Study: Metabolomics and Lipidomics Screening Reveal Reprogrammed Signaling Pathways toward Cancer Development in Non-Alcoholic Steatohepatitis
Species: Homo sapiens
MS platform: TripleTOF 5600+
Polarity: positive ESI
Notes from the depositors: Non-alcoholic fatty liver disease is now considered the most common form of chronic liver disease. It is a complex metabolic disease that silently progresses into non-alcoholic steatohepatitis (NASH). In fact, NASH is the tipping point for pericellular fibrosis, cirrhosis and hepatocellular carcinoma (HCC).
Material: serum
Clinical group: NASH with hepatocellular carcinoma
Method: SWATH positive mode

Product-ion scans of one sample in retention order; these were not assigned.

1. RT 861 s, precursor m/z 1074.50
147.0762 18, 248.1262 28, 288.1578 27, 416.2179 100, 417.2185 24, 684.3354 16, 702.3483 54, 815.4247 20, 1052.9257 17, 1054.8073 17, 1056.6823 16, 1057.6367 16, 1057.8405 17

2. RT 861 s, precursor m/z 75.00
53.0022 11, 53.0410 5, 58.0249 7, 58.0663 6, 59.0490 100, 60.0518 7, 60.0805 5, 67.0510 4, 69.0446 16, 70.0688 6, 72.0845 6

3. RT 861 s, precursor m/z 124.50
55.0538 7, 57.0349 6, 57.0701 7, 58.0644 38, 59.0491 59, 59.0717 6, 65.0379 34, 72.0801 12, 73.0648 17, 77.0383 20, 78.0340 10, 79.0551 11, 81.0699 7, 83.0502 6, 84.9578 6, 86.0585 8, 89.0575 6, 91.0532 6, 93.0337 7, 108.0789 10, 109.0095 17, 109.0754 15, 114.0857 23, 118.0860 100, 119.0896 25, 121.0268 18, 122.0597 6, 122.0956 10

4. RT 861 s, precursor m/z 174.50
84.9570 19, 102.0886 17, 103.0385 18, 105.0698 17, 107.0472 21, 112.8944 14, 115.0500 21, 120.0822 14, 128.0607 15, 131.0783 13, 133.0639 19, 135.0398 29, 135.1038 39, 136.0473 15, 143.1126 20, 147.0812 14, 149.0222 51, 149.0939 17, 157.0834 15, 158.0981 16, 158.1535 100, 159.0738 24, 161.1162 15, 163.0388 26, 163.1324 18, 170.0955 24, 171.1408 24, 172.0871 13

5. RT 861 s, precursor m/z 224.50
57.0687 22, 69.0692 19, 77.0366 23, 91.0531 21, 93.0673 24, 119.0823 20, 129.0668 22, 133.0965 22, 140.9992 29, 145.1001 26, 146.0651 18, 148.0786 23, 149.0211 67, 158.0255 30, 159.0647 30, 160.0862 18, 161.0974 22, 165.0535 28, 175.1483 32, 189.1004 24, 195.1330 22, 203.1273 31, 205.1581 100, 206.1601 24, 214.0906 37, 217.1057 24, 219.1736 25, 220.1822 37

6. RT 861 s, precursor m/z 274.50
57.0702 4, 121.0281 4, 149.0240 100, 150.0280 12, 171.1387 15, 201.0488 7, 205.0887 4, 256.2997 8

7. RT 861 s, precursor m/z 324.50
91.0538 14, 95.0836 14, 105.0675 16, 112.8947 19, 121.1010 14, 133.0996 16, 165.1636 46, 189.1628 36, 207.1727 23, 227.1198 14, 256.2633 29, 269.1345 14, 279.2290 39, 285.1889 53, 300.3164 15, 302.2185 32, 311.2356 17, 312.2376 17, 313.2683 15, 314.3428 50, 315.1539 27, 315.3466 14, 317.1139 18, 318.2967 100, 319.1856 22, 319.2958 24, 320.2943 24, 321.1375 18

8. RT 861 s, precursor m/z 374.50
105.0707 34, 113.0589 14, 121.0639 6, 133.1017 7, 145.1010 6, 149.0246 22, 159.1162 7, 161.1330 6, 213.1602 8, 266.9991 18, 300.2883 8, 337.2539 10, 351.1953 10, 353.2120 17, 354.2216 7, 355.0738 20, 355.2652 100, 356.0738 10, 356.2645 28, 357.2774 18, 358.2782 7, 362.3250 43, 363.3295 9, 365.1738 10, 367.2034 8, 370.3472 6, 371.1033 12, 371.2360 10

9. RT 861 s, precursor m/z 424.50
105.0672 6, 113.0583 9, 121.0632 4, 185.1197 5, 213.1634 5, 227.1792 5, 245.1470 6, 321.2569 6, 337.2539 5, 339.2659 10, 340.2674 8, 355.2614 100, 356.2677 30, 357.2728 6, 373.2726 57, 374.2748 17, 387.1764 18, 388.1851 7, 391.2874 9, 409.1629 25, 410.1673 10, 413.1607 8, 413.3136 6, 414.3013 73, 415.3034 21, 416.2153 6, 416.3127 23, 417.3206 8

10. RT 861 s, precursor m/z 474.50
147.0634 13, 184.0727 15, 207.0315 9, 221.0898 10, 341.0158 34, 342.0173 12, 414.3004 100, 415.3027 44, 429.0932 23, 430.0914 12, 432.3096 50, 433.3162 22, 445.1206 31, 446.1254 12, 447.1108 11, 450.3196 45, 451.2308 9, 451.3311 10, 456.3315 74, 457.1868 39, 457.3350 24, 458.1889 11, 459.1840 13, 460.1777 10, 465.3289 15, 467.2090 12, 469.2509 12, 472.2950 53

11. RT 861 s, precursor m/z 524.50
147.0655 20, 184.0723 16, 281.0505 100, 282.0553 27, 283.0459 27, 287.0858 17, 299.0651 16, 303.2312 17, 326.9655 23, 415.0435 16, 501.2162 41, 503.1097 35, 503.3026 24, 504.1133 23, 505.1203 29, 505.2945 40, 509.2298 16, 511.2010 15, 511.2460 15, 513.2469 23, 516.1534 22, 519.1420 35, 519.2758 41, 521.1436 16, 521.2492 55, 521.3021 22

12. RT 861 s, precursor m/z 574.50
131.0706 21, 297.1277 28, 440.0861 25, 483.1163 29, 547.2302 25, 551.2581 30, 551.3225 28, 553.2123 36, 555.2607 22, 555.3529 31, 556.3817 33, 557.2289 28, 557.3159 30, 558.3191 21, 559.2279 28, 559.2905 47, 559.3666 22, 560.2886 21, 561.3038 30, 563.3179 21, 563.4109 22, 565.2987 71, 567.3128 47, 569.1783 100, 569.3136 46, 570.1970 49, 571.3583 35, 572.3898 45

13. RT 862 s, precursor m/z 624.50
221.0876 17, 299.1410 26, 355.0700 65, 356.0709 24, 383.3305 12, 399.3190 18, 401.3424 15, 431.3125 12, 585.1778 12, 601.1535 13, 601.2737 17, 602.1608 14, 602.4647 18, 607.1304 23, 609.3282 25, 610.1797 100, 611.1823 100, 612.1897 34, 613.1798 17, 613.3301 22, 613.4099 13, 614.1857 12, 615.2843 12, 615.4438 20, 617.2039 12, 617.2684 17, 617.4608 16, 619.4866 26

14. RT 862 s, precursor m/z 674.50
302.2121 49, 303.2150 27, 329.1447 26, 429.0835 37, 511.2693 31, 631.2495 29, 651.2728 26, 651.3449 70, 652.3603 27, 653.3531 100, 654.3372 33, 655.2260 27, 655.2742 70, 655.3520 28, 656.2648 32, 658.3177 36, 659.2593 40, 659.3808 33, 661.2584 33, 663.2612 54, 663.3411 33, 663.4165 33, 664.2527 45, 664.3294 26, 665.3518 41, 670.4298 31, 671.2072 94, 671.3455 37

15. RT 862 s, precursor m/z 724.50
184.0705 22, 285.1935 23, 302.2136 45, 439.3595 25, 684.1492 23, 701.2116 63, 701.3884 34, 702.2170 28, 702.3082 24, 703.2072 39, 703.3340 32, 703.4335 29, 705.3403 49, 705.4229 22, 708.3391 24, 709.2490 24, 709.4172 29, 710.4709 34, 711.2814 43, 713.3403 29, 715.3552 42, 716.1634 32, 716.3531 42, 717.2090 100, 717.3715 27, 718.2198 49, 719.2017 51, 721.3398 21

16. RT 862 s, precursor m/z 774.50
120.0803 61, 136.0766 50, 311.1599 49, 398.2041 47, 447.2572 56, 510.2810 47, 526.2424 37, 627.3224 35, 702.3669 51, 751.4707 43, 753.3925 61, 757.3500 39, 758.2318 100, 759.2416 90, 759.9066 45, 760.2249 49, 760.3796 45, 761.2167 59, 761.4086 53, 761.4841 41, 762.0197 77, 762.8984 59, 763.3745 37, 764.3950 57, 764.5004 49, 766.3553 49, 769.4377 41, 771.3361 37

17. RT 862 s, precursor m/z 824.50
86.0968 51, 120.0813 100, 129.1023 31, 136.0774 43, 159.0910 43, 248.1246 29, 355.2700 28, 373.2740 35, 398.2073 26, 409.1656 29, 416.2219 55, 425.1424 31, 684.3539 38, 763.4026 26, 798.4002 28, 803.2142 27, 805.6846 29, 806.4202 27, 807.0429 38, 810.4272 32, 812.4304 35, 813.3559 46, 815.4276 56, 817.5982 43, 818.5973 31

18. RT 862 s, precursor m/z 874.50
86.0972 39, 120.0808 91, 129.1023 39, 136.0769 58, 159.0925 49, 248.1265 34, 398.2039 40, 416.2137 75, 447.2510 100, 488.2773 28, 577.5160 47, 626.2771 28, 702.3438 37, 739.3705 30, 812.4156 27, 850.7950 27, 852.4915 29, 852.9909 29, 853.4343 29, 854.9255 27, 855.5367 68, 856.5525 41, 856.8732 32, 857.5228 38, 859.4536 28, 861.2498 27, 864.7589 33

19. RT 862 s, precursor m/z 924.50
86.0953 22, 120.0791 62, 136.0750 44, 147.0754 31, 248.1250 27, 398.1983 21, 416.2154 100, 417.2165 23, 556.2789 26, 702.3386 40, 703.3474 24, 815.4297 29, 873.4587 22, 904.5020 21, 909.3298 24, 910.6251 20, 911.4974 22, 911.8506 22, 911.9641 21, 912.1537 24, 913.3489 29, 917.5468 21, 918.3560 22, 918.5047 29, 921.5078 24, 921.7308 38, 922.2274 26, 924.5019 30

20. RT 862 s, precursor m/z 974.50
120.0802 39, 136.0759 29, 147.0742 23, 248.1259 32, 270.1451 15, 288.1572 16, 398.2018 20, 416.2147 100, 417.2256 20, 544.2703 20, 574.2855 15, 645.3301 16, 684.3351 19, 702.3513 54, 703.3488 23, 815.4141 21, 944.4898 17, 959.3992 16, 963.3276 18, 964.9027 17, 967.3463 16, 970.5734 15, 970.6602 19, 970.9529 22, 971.2632 15, 971.5278 16, 971.9036 27, 972.1906 16

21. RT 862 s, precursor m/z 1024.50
120.0819 24, 136.0771 22, 147.0765 21, 248.1271 28, 270.1458 12, 288.1559 22, 398.2029 20, 416.2161 100, 417.2170 20, 544.2740 15, 556.2699 15, 645.3273 13, 684.3450 17, 702.3506 38, 703.3505 13, 1003.5377 14, 1006.1733 12, 1006.7089 27, 1008.1546 13, 1009.5201 14, 1011.5039 12, 1014.6043 12, 1019.5834 14, 1020.4966 17, 1022.9954 12

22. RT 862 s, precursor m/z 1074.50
120.0798 18, 147.0776 18, 248.1241 24, 288.1577 17, 398.2054 17, 416.2158 100, 417.2164 22, 556.2719 20, 702.3398 45, 815.4329 19, 1053.5803 18, 1061.4707 23, 1063.4429 17

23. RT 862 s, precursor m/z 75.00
51.0231 5, 53.0018 10, 53.0370 6, 59.0502 100, 60.0552 9, 60.0818 4, 61.0327 15, 65.0377 5, 72.0835 5

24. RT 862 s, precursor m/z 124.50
58.0286 16, 58.0644 63, 59.0500 40, 59.0729 18, 65.0363 27, 66.0418 7, 67.0479 9, 70.0675 8, 72.0816 24, 73.0651 18, 74.0618 11, 77.0386 22, 79.0559 11, 91.0564 12, 92.0518 8, 93.0595 13, 100.0774 11, 103.0499 10, 107.0890 12, 108.0798 13, 109.0626 7, 112.0721 11, 114.0871 11, 116.0702 9, 118.0855 100, 119.0787 15, 121.0261 18, 122.0944 18

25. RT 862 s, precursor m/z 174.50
57.0675 23, 69.0324 21, 73.0631 27, 77.0380 39, 79.0537 23, 81.0688 18, 84.9583 41, 89.0582 19, 91.0535 20, 93.0638 19, 103.0574 20, 107.0757 20, 120.0788 36, 133.0661 26, 135.0414 61, 137.0592 32, 139.0983 18, 149.0211 39, 151.1046 17, 158.1503 100, 163.0331 17, 163.0561 17, 163.1231 30, 165.0738 20, 168.0859 18, 169.1054 18, 171.1473 18, 172.1102 31

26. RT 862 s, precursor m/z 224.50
55.0534 17, 81.0698 25, 91.0551 20, 93.0718 28, 95.0857 32, 129.0716 28, 133.1026 23, 135.0800 23, 141.0022 19, 145.0992 25, 148.0748 25, 149.0223 100, 158.0263 21, 159.0674 19, 165.0553 19, 175.1467 32, 177.0542 26, 189.1034 33, 195.1370 23, 203.1196 19, 203.1538 23, 205.1564 99, 206.1658 19, 207.1770 38, 214.0913 20, 218.1503 23, 219.1402 17, 220.1856 53

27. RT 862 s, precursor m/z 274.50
57.0696 7, 121.0285 8, 149.0233 100, 150.0275 11, 171.1357 14, 201.0466 5, 256.2986 5, 266.1636 4

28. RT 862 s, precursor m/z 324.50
81.0703 13, 95.0866 15, 112.8963 13, 133.0972 14, 147.1203 11, 165.1659 42, 189.1636 35, 207.1719 31, 225.1855 11, 256.2616 15, 261.2242 13, 269.1344 15, 277.2192 11, 279.2326 100, 280.2390 20, 285.1930 52, 286.1968 12, 287.1971 11, 297.2458 17, 301.1432 12, 302.2185 25, 314.3428 39, 315.1444 22, 315.3448 12, 318.2987 85, 319.2999 22, 320.2954 23, 321.2984 10

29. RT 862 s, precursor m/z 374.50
105.0684 70, 112.8967 16, 113.0578 43, 129.0532 13, 149.0229 56, 159.1184 12, 167.0348 13, 169.1037 12, 262.2516 12, 300.2901 14, 351.1729 15, 353.2090 100, 354.2188 21, 355.0698 32, 355.2055 13, 355.2633 85, 356.2726 23, 357.0698 13, 357.2795 73, 358.2780 42, 362.3277 67, 363.3286 23, 365.1661 16, 367.1967 18, 369.2050 23, 370.3429 13, 371.0970 17, 371.3252 14

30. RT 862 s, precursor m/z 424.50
105.0683 17, 113.0586 14, 121.0622 12, 129.0543 5, 147.0639 7, 161.1315 6, 185.1180 6, 213.1629 5, 267.1217 12, 337.2481 6, 339.2671 11, 355.2603 100, 356.2654 34, 373.2732 59, 374.2752 12, 387.1807 36, 388.1831 10, 391.2811 8, 393.2896 5, 409.1615 30, 410.1693 9, 410.2966 6, 413.1584 8, 414.1637 7, 414.3005 53, 415.3011 16, 416.3135 16, 417.3130 6

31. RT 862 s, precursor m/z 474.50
147.0643 24, 184.0709 20, 207.0300 16, 341.0165 61, 342.0186 19, 414.2982 100, 415.3016 44, 429.0866 34, 430.0922 24, 432.3131 41, 433.3130 26, 445.1193 64, 446.1174 18, 447.1163 20, 450.3177 34, 451.3177 17, 453.2336 20, 456.3311 99, 457.1831 40, 457.3369 32, 461.1935 18, 462.2388 18, 463.2772 16, 464.2751 16, 465.3378 27, 469.2269 17, 471.2979 19, 472.3014 75

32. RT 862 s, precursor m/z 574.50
131.0699 30, 355.0685 34, 356.0707 31, 454.2773 27, 528.1689 28, 542.3814 30, 553.2548 31, 555.2529 30, 555.3618 69, 556.3367 31, 557.3099 36, 559.2917 60, 561.3366 25, 562.3458 27, 565.2654 29, 565.3550 25, 567.2033 37, 568.3025 31, 569.1775 80, 569.3079 58, 569.4094 23, 570.1784 63, 570.2897 23, 571.1591 34, 571.2834 25, 571.3500 29, 572.2313 25, 572.4017 100

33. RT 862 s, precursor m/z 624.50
221.0852 27, 267.0004 16, 281.0528 23, 299.1412 23, 355.0722 73, 356.0804 19, 357.0679 20, 383.3274 24, 399.3234 19, 415.3289 14, 427.1651 15, 584.1389 17, 601.3086 15, 602.1523 26, 607.2773 24, 609.3241 36, 610.1814 100, 610.3337 18, 611.1843 45, 611.2682 19, 612.1805 32, 613.1939 27, 614.3280 18, 615.3454 14, 616.1750 24, 617.2548 22, 617.4509 17, 619.3229 15

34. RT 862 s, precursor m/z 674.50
285.1901 49, 302.2184 60, 429.0885 31, 429.3050 25, 430.0890 33, 455.3340 24, 650.2874 31, 650.3569 30, 651.2688 28, 651.3380 85, 652.3512 81, 653.2846 35, 653.3514 51, 655.2807 58, 656.3253 25, 657.2548 41, 658.1860 30, 659.2409 29, 661.2594 36, 663.2847 100, 664.2676 45, 664.3386 24, 665.3087 49, 668.2661 24, 669.4202 24, 671.2253 76, 671.2861 29, 672.2233 34

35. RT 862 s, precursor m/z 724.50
302.2168 35, 409.1693 49, 425.1328 34, 669.1834 50, 670.2092 50, 675.2975 37, 701.2197 100, 701.5449 47, 702.2081 30, 702.3191 36, 703.2100 30, 705.3434 51, 705.4354 43, 706.0979 49, 707.4125 45, 707.4706 42, 708.3240 28, 709.4102 51, 710.3346 28, 711.3943 34, 712.3544 30, 715.2448 32, 717.1932 76, 717.4004 32, 718.2070 86, 719.2278 42, 719.3743 49, 721.4730 34

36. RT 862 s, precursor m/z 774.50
70.0655 29, 86.0971 47, 120.0809 100, 129.1024 30, 130.0538 24, 136.0762 44, 159.0912 32, 248.1192 25, 357.2832 23, 376.1826 23, 378.1452 22, 398.1992 29, 416.2160 83, 544.2750 23, 628.3431 26, 723.1910 23, 754.4494 33, 755.4236 28, 758.2218 44, 759.2211 37, 760.2156 22, 762.3710 28, 762.9203 23, 764.4127 31, 765.3767 30, 768.3754 32, 769.4379 48, 772.4279 32

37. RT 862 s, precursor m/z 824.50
86.0964 36, 120.0802 100, 129.1015 32, 136.0742 46, 147.0753 27, 159.0894 28, 248.1227 26, 416.2120 53, 425.1367 34, 431.2700 33, 556.2747 22, 684.3381 31, 763.3922 23, 772.8980 22, 802.6243 22, 805.5436 25, 808.5446 28, 809.1750 27, 809.4247 30, 812.2743 32, 813.6605 27, 814.4130 25, 814.6464 26, 815.4318 28, 817.5718 41, 818.5765 31, 819.3449 25, 822.7762 23

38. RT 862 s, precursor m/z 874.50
86.0963 31, 120.0810 100, 129.1022 28, 136.0763 50, 147.0766 33, 159.0919 23, 248.1244 40, 398.1964 41, 416.2150 94, 417.2222 28, 447.2500 53, 657.3593 22, 685.3459 27, 702.3608 43, 852.5208 23, 854.3964 31, 855.5250 42, 855.6053 30, 856.9119 53, 857.5919 22, 858.1237 24, 859.3118 23, 861.4782 26, 862.5446 22, 863.7734 23, 868.9341 22, 870.5767 26, 871.9093 25

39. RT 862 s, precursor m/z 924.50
86.0958 21, 120.0799 57, 129.1014 18, 130.0511 20, 136.0746 38, 147.0763 23, 248.1248 36, 288.1561 28, 398.1933 27, 416.2166 100, 417.2209 24, 645.3120 18, 684.3275 27, 702.3387 61, 703.3510 19, 815.4266 23, 907.9763 20, 908.4804 21, 909.4539 20, 910.6948 22, 911.9644 18, 914.5044 17, 915.5010 21, 916.4777 17, 919.1568 19, 920.5568 17, 922.1910 27, 922.9794 21

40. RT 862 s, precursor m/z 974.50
120.0794 40, 136.0755 33, 147.0763 25, 248.1253 39, 288.1566 22, 398.2040 31, 416.2144 100, 417.2162 21, 684.3424 18, 702.3342 52, 703.3526 24, 815.4184 26, 816.4283 15, 960.8738 18, 963.9067 16, 964.7479 15, 965.0351 17, 965.7925 15, 966.4491 15, 968.8729 15, 970.6190 21, 970.7526 16, 970.8749 21, 971.2474 20, 971.9628 16, 972.1689 16, 972.2902 16, 972.4038 26

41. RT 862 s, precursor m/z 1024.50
120.0811 32, 136.0769 24, 147.0784 24, 248.1244 30, 270.1429 15, 288.1532 19, 398.2025 23, 416.2146 100, 417.2180 25, 556.2699 15, 684.3307 20, 702.3410 54, 703.3422 19, 815.4324 27, 944.4601 15, 1006.3152 17, 1008.4891 16, 1009.3431 15, 1009.7858 17, 1010.2478 15, 1012.4435 16, 1016.3928 16, 1020.4592 17, 1022.5773 16

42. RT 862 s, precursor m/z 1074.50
120.0810 22, 136.0772 19, 147.0768 17, 248.1252 27, 288.1568 28, 398.2015 23, 416.2180 100, 417.2174 21, 684.3371 22, 702.3378 47, 703.3448 20, 944.4653 19, 1069.0100 16

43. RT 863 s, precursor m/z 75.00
53.0006 7, 53.0406 5, 58.0683 5, 59.0483 100, 60.0556 9, 61.0275 11, 69.0433 7, 70.0621 4, 72.0749 5

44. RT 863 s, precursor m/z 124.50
55.0520 11, 58.0264 9, 58.0632 100, 59.0482 54, 59.0690 15, 60.0441 8, 65.0379 32, 69.0688 8, 70.0644 10, 73.0645 32, 77.0388 22, 79.0539 10, 81.0329 8, 81.0691 9, 84.9582 9, 91.0539 12, 93.0326 10, 93.0553 10, 94.0520 12, 100.0817 9, 103.0550 14, 107.0686 13, 109.0102 18, 114.0893 26, 118.0835 97, 119.0882 8, 121.0309 14, 122.0963 15

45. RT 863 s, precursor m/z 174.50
67.0519 16, 73.0643 20, 79.0526 13, 84.9580 25, 91.0527 18, 93.0628 16, 105.0702 13, 112.8961 15, 115.0533 14, 121.0281 15, 129.0616 13, 132.0768 16, 133.1009 16, 135.0458 44, 135.0978 26, 145.1034 19, 149.0236 58, 149.1221 24, 150.0314 15, 156.0818 20, 158.0916 18, 158.1547 100, 161.0980 16, 162.1138 20, 163.0396 27, 168.0804 14, 170.0933 20, 172.1730 12

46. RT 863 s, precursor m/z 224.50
55.0539 19, 69.0690 20, 73.0650 16, 77.0396 20, 79.0546 21, 81.0698 25, 91.0541 27, 95.0844 27, 107.0847 18, 109.1019 20, 117.0681 16, 121.0301 18, 121.1015 15, 129.0734 15, 140.9999 25, 145.0979 20, 146.0862 18, 149.0235 62, 175.1496 20, 181.1029 17, 205.1579 100, 206.1598 27, 207.1674 23, 209.1026 17, 217.1110 19, 219.1781 23, 220.1761 29, 221.1220 23

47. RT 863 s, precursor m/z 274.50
121.0297 4, 149.0240 100, 150.0265 12, 171.1394 13, 205.0893 7, 256.3024 6

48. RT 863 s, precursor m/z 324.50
69.0702 11, 81.0699 14, 91.0557 9, 95.0860 16, 109.1022 11, 112.8952 13, 133.0966 12, 147.1154 14, 165.1634 30, 189.1622 27, 207.1724 20, 256.2635 11, 261.2269 9, 279.2311 100, 280.2368 14, 285.1886 37, 293.1997 9, 297.1337 9, 297.2404 9, 302.2202 15, 303.2214 10, 314.3411 29, 315.1491 17, 315.3453 14, 318.2960 47, 319.2959 9, 320.2973 22, 321.2945 12

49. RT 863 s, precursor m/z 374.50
105.0705 100, 112.8975 11, 113.0592 42, 121.0653 15, 129.0549 9, 149.0234 43, 159.1160 9, 266.9962 17, 267.9970 9, 300.2889 9, 339.2709 10, 343.2113 9, 352.2757 12, 353.2090 85, 354.2122 32, 355.0667 10, 355.2649 75, 356.2654 16, 357.0710 9, 357.2813 63, 358.2800 19, 362.1606 11, 362.3250 46, 363.2216 10, 363.3290 21, 365.1629 20, 367.1862 20, 369.1824 12

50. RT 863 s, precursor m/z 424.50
105.0687 48, 113.0594 18, 121.0638 42, 129.0555 9, 147.0648 16, 267.1234 24, 323.2733 8, 337.2528 10, 339.2659 12, 355.2659 100, 356.2675 34, 373.1152 6, 373.2751 64, 374.2784 13, 387.1818 97, 388.1839 35, 393.2919 7, 404.2029 8, 409.1647 85, 409.2848 6, 410.1619 32, 413.1522 13, 414.1689 7, 414.3015 74, 415.3047 25, 416.2212 7, 416.3144 27, 417.3261 7

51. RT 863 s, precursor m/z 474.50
147.0654 18, 184.0759 20, 341.0202 56, 342.0182 15, 369.1241 15, 414.3036 75, 415.3050 34, 429.0879 41, 430.1013 13, 432.3139 48, 445.1266 67, 446.1246 31, 450.3241 33, 452.3261 12, 453.2630 15, 454.2938 21, 456.3318 100, 457.1817 36, 457.3316 36, 461.2591 14, 462.1518 13, 465.2711 14, 465.3405 18, 467.2049 19, 468.3378 12, 469.2203 20, 469.3279 12, 472.3044 81
